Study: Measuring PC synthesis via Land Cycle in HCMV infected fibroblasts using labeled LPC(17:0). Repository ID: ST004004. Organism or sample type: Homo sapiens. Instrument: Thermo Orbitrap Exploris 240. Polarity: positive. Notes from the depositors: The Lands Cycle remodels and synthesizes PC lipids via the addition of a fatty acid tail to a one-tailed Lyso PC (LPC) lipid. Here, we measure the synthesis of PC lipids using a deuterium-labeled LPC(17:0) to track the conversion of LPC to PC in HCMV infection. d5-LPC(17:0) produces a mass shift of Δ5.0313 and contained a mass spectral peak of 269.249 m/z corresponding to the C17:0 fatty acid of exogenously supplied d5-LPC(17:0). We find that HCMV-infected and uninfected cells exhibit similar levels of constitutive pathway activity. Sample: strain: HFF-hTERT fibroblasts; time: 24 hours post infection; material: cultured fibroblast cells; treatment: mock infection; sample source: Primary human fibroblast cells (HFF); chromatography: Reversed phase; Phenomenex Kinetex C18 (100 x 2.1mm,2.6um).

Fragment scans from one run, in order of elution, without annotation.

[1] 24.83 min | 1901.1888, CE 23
163.0087 [67.8], 187.6815 [69.0], 187.6999 [72.5], 225.2185 [78.7], 259.7762 [77.0], 319.1520 [59.7], 580.6765 [81.8], 921.9693 [73.1], 1174.3304 [76.1], 1581.7017 [100.0]

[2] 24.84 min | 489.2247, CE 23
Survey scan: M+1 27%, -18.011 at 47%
66.9803 [5.2], 71.0710 [5.1], 78.9188 [6.4], 101.0871 [4.9], 130.9210 [4.9], 133.8832 [4.7], 198.8622 [5.1], 358.1815 [5.3], 489.2252 [100.0]

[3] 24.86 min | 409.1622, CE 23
106.8759 [17.6], 138.9953 [16.9], 141.9644 [17.9], 202.0674 [18.7], 202.0779 [100.0], 203.0819 [24.8], 220.8649 [22.1], 228.9608 [64.6], 235.2256 [15.3], 382.7542 [16.2], 409.1627 [77.2]

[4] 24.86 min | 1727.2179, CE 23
202.0777 [100.0], 287.2952 [15.4], 338.0029 [17.3], 358.2795 [14.6], 1370.1304 [16.0]

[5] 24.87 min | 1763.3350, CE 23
202.0778 [100.0], 293.4745 [16.5], 294.5694 [19.3], 302.7775 [16.3], 351.1571 [19.4], 370.5862 [18.2], 387.4552 [17.9], 412.1381 [19.7], 512.5687 [19.1], 518.8255 [20.1], 682.0410 [19.5], 887.6637 [22.8], 1295.2997 [27.4], 1368.1913 [27.4], 1511.0009 [19.6]

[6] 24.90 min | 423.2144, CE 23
63.0339 [5.7], 88.9784 [6.0], 114.8568 [7.0], 168.9461 [5.6], 196.0819 [6.6], 250.9735 [5.5], 343.0832 [6.1], 388.1649 [5.9], 423.2138 [100.0]

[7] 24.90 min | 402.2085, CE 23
54.0346 [100.0], 110.9689 [81.3], 275.3036 [82.5], 383.0779 [97.6]

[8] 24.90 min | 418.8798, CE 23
75.9988 [85.9], 78.0489 [97.1], 116.8634 [100.0], 177.9254 [90.3], 320.0572 [85.3]

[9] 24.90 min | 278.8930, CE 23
57.5612 [100.0], 60.4686 [87.5], 64.7591 [81.1], 76.0764 [98.0], 88.6011 [83.1], 89.5960 [90.2], 98.7660 [93.0]

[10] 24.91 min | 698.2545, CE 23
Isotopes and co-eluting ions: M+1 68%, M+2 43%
88.9782 [82.5], 123.1513 [100.0], 141.1040 [95.3], 159.8880 [83.7], 255.9290 [90.9], 543.6716 [97.5]

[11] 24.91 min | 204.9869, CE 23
87.0526 [12.0], 88.9781 [14.3], 167.1687 [10.0], 204.9869 [100.0]

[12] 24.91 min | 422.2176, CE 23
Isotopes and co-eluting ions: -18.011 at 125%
90.0798 [92.0], 203.7890 [76.9], 216.0696 [88.5], 228.9680 [100.0], 299.9537 [94.1], 357.7138 [83.9], 402.7528 [94.3]

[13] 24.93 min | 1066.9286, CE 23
113.0152 [87.4], 325.1714 [95.4], 344.9434 [87.6], 712.5900 [100.0], 829.9365 [91.5], 833.3530 [97.7]

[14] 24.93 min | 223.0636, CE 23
51.0596 [17.3], 117.1257 [16.5], 119.1010 [16.2], 163.8656 [18.8], 165.1292 [16.9], 168.8909 [16.4], 223.0637 [100.0]

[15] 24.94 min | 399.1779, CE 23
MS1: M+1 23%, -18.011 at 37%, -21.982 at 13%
84.9151 [2.1], 107.9147 [2.1], 188.9629 [2.1], 228.9648 [2.4], 358.1133 [2.5], 399.1776 [100.0]

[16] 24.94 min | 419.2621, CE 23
50.5068 [79.3], 55.7773 [78.1], 64.1728 [91.5], 71.5717 [92.0], 96.7811 [80.9], 105.1822 [79.3], 124.1475 [87.7], 133.1797 [96.0], 138.9341 [85.2], 201.5377 [82.1], 203.7733 [76.4], 236.5320 [100.0], 401.6462 [78.3]

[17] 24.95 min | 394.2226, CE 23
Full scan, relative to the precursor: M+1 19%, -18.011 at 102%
50.0481 [87.1], 50.7332 [98.1], 71.5162 [98.9], 86.7665 [93.1], 103.2651 [93.3], 107.6402 [93.9], 109.7007 [100.0], 121.3877 [83.1], 153.8402 [96.6], 196.1711 [85.5]

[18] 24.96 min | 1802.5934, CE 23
167.7229 [83.4], 169.3671 [93.5], 303.7504 [82.2], 404.7053 [100.0], 654.6981 [90.7], 680.9678 [87.6], 986.7757 [84.9], 1433.6740 [80.8], 1459.7092 [85.8], 1692.3529 [81.1]

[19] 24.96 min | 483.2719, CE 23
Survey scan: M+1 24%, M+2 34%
52.4957 [88.6], 54.1501 [75.5], 57.2719 [83.7], 61.8206 [86.3], 133.6891 [75.8], 142.4698 [75.7], 155.1395 [100.0], 176.8786 [77.6], 190.2559 [96.9], 223.5130 [80.7], 339.9700 [88.4], 407.6379 [81.1]

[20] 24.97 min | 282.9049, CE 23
55.9560 [87.6], 182.7965 [88.2], 220.2576 [100.0], 220.2699 [91.3], 228.9657 [96.2], 248.1290 [88.4]

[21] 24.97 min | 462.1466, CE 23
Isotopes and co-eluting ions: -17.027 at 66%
50.2140 [77.3], 51.6692 [73.1], 51.7465 [63.6], 56.6910 [100.0], 61.7100 [65.7], 62.5324 [60.8], 66.4302 [68.7], 70.8875 [76.7], 110.6176 [80.2], 119.4919 [68.2], 130.3474 [66.6], 138.5066 [61.9], 149.5391 [66.7], 155.8430 [75.5], 162.0952 [75.0], 190.3786 [71.9], 411.5247 [71.0]

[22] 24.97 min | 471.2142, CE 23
62.9484 [15.7], 86.8661 [16.7], 110.0970 [17.7], 114.8607 [16.0], 114.8666 [17.5], 237.1775 [18.4], 257.0354 [20.4], 259.7784 [18.9], 349.7041 [15.8], 356.4303 [15.9], 386.3248 [16.2], 389.9014 [17.8], 431.9239 [15.7], 471.2126 [100.0]

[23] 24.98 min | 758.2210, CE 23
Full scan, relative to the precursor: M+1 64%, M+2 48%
112.9966 [4.4], 135.8657 [4.8], 149.0452 [15.7], 167.1865 [4.4], 202.0893 [7.9], 221.0849 [17.2], 225.0430 [7.8], 228.9712 [6.5], 239.0949 [13.0], 281.0504 [32.3], 289.8528 [4.5], 295.1031 [10.7], 299.0616 [100.0], 321.1866 [5.2], 323.3694 [4.5], 341.0179 [6.6], 355.0702 [37.6], 359.0282 [32.0], 415.0357 [36.2], 429.0890 [60.6], 503.1069 [50.5], 689.9383 [4.6], 758.2194 [8.6]

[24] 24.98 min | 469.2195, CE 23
72.0317 [18.1], 107.0452 [19.0], 126.0945 [18.2], 201.0552 [24.7], 225.0972 [18.1], 229.7623 [19.0], 246.1805 [22.4], 297.8209 [20.7], 301.1775 [22.9], 346.9550 [22.7], 349.4011 [21.4], 469.2200 [100.0]

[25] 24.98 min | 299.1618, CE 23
77.9065 [25.6], 87.9943 [27.8], 202.0894 [50.1], 217.8870 [25.9], 225.1275 [42.8], 281.0516 [36.8], 299.1652 [100.0]

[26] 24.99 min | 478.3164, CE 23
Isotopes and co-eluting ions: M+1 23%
52.8024 [98.7], 56.5135 [93.2], 67.4601 [83.1], 72.0959 [84.3], 74.4196 [86.4], 101.3947 [100.0], 157.2473 [90.9], 162.7786 [95.8], 175.8279 [95.4], 215.7309 [83.1]

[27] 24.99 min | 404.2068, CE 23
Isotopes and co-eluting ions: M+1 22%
88.8660 [92.5], 112.8632 [90.2], 194.8728 [95.0], 200.8501 [100.0], 272.9027 [92.6]

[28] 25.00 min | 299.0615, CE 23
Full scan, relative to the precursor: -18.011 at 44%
91.0062 [68.5], 103.8617 [81.6], 189.2443 [64.6], 225.1275 [89.6], 249.7888 [67.2], 299.0629 [100.0]

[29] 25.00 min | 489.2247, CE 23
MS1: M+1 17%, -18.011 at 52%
72.8808 [100.0], 110.0393 [87.2], 323.1425 [89.3], 389.0722 [91.2], 476.8330 [84.0]

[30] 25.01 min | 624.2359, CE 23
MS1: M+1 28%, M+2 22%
94.0650 [85.0], 105.8125 [87.2], 128.7485 [84.0], 147.6331 [82.1], 159.4786 [79.2], 230.9788 [92.2], 244.7639 [100.0]

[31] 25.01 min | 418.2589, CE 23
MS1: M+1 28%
74.6170 [85.4], 79.5577 [88.5], 84.1015 [90.5], 93.1880 [100.0], 100.2834 [90.9], 101.8407 [87.7], 126.1480 [84.9]

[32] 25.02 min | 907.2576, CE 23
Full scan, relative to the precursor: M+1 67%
128.9822 [50.7], 140.0009 [65.0], 347.7373 [57.3], 355.0706 [100.0], 356.0711 [68.7], 440.2821 [62.7], 542.5961 [64.8]

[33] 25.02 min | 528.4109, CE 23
56.9645 [60.4], 64.0799 [50.3], 202.0894 [100.0], 392.2709 [56.4], 399.3380 [54.3]

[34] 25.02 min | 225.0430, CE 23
54.9706 [17.2], 148.9818 [18.5], 225.0428 [100.0]

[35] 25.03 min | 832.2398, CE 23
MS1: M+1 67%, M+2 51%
135.9388 [8.4], 141.0695 [8.4], 202.0895 [17.5], 221.0849 [15.8], 228.9706 [12.0], 239.0959 [8.2], 246.8692 [7.8], 281.0524 [16.2], 299.0620 [26.6], 335.9331 [9.0], 355.0698 [100.0], 402.7596 [10.6], 415.0379 [12.1], 429.0901 [19.5], 442.9573 [9.8], 460.9506 [8.3], 503.1097 [11.6]

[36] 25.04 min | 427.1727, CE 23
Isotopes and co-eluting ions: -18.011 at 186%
69.9029 [18.0], 101.1354 [17.9], 107.9109 [19.4], 158.9418 [18.3], 212.9770 [17.7], 223.7692 [18.3], 228.9676 [78.9], 242.9815 [19.4], 255.9928 [18.1], 427.1722 [100.0]

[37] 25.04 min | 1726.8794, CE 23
163.9255 [100.0], 175.0285 [86.3], 180.1052 [87.8], 200.7188 [83.6], 203.9688 [89.1], 236.8973 [90.7], 263.3859 [83.5], 317.1013 [84.3], 382.6927 [95.2], 394.1195 [97.2], 555.3456 [94.4], 565.9839 [93.7]

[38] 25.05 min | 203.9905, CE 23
112.9945 [14.5], 143.0766 [17.9], 203.9905 [100.0]

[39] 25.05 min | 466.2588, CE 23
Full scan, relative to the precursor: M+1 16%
55.9851 [20.2], 56.9813 [23.7], 78.9296 [23.0], 95.8538 [27.9], 98.9903 [24.2], 158.1915 [21.9], 203.0179 [26.0], 223.1471 [23.3], 228.9646 [100.0], 233.9935 [22.1], 341.7664 [21.4], 385.1573 [24.3]

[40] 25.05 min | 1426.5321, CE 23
174.1254 [87.1], 305.2793 [76.3], 305.7093 [100.0], 339.0280 [74.4], 503.3690 [80.5], 506.5612 [89.6], 843.7002 [77.3], 934.8499 [81.0]
